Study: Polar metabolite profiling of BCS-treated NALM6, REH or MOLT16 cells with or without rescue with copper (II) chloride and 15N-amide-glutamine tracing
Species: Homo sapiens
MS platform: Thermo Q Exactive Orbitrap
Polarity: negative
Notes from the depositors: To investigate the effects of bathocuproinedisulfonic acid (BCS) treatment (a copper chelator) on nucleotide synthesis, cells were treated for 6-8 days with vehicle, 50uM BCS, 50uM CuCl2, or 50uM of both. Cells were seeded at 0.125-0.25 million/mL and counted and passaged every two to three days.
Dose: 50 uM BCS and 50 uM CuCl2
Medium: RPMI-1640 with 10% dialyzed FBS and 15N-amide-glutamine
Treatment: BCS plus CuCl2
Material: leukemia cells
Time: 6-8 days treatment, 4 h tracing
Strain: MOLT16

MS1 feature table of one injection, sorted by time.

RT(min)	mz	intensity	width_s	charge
4.65	88.106	1.4e6	9	-
4.67	173.008	2.3e6	12	-
4.67	259.964	1.9e6	10	-
4.67	138.944	1.8e6	12	-
4.67	258.873	1.7e6	6	-
4.67	156.960	1.6e6	6	-
4.67	416.949	1.5e6	9	-
4.67	395.756	1.2e6	5	-
4.74	259.999	8.9e5	6	-
4.75	175.983	1.7e6	6	-
4.77	88.107	1.7e6	10	-
4.77	262.978	1.4e6	7	-
4.77	259.966	1.3e6	14	-
4.77	309.994	1.1e6	8	-
4.79	274.001	1.6e6	10	-
4.79	302.015	1.1e6	14	-
4.81	259.967	8.5e5	6	-
4.81	259.093	8.2e5	6	-
4.82	140.992	1.8e6	17	-
4.82	258.024	1.8e6	6	-
4.82	257.944	1.8e6	6	-
4.82	218.976	1.4e6	7	-
4.82	230.997	1.2e6	7	-
4.84	229.895	1.2e6	4	-
4.86	396.935	1.2e6	6	-
4.87	306.842	2.3e6	18	-
4.87	139.032	1.7e6	9	-
4.87	247.978	1.7e6	4	-
4.87	307.133	1.4e6	9	-
4.87	147.016	1.4e6	6	-
4.87	243.991	9.7e5	14	-
4.89	335.017	2.2e6	4	-
4.89	261.990	2.2e6	10	-
4.91	258.187	6.5e5	30	-
4.91	259.871	1.7e6	22	-
4.94	257.940	2.0e6	6	-
4.94	88.107	1.8e6	9	-
4.94	259.964	1.7e6	4	-
4.94	260.095	1.5e6	16	-
4.94	76.748	1.3e6	14	-
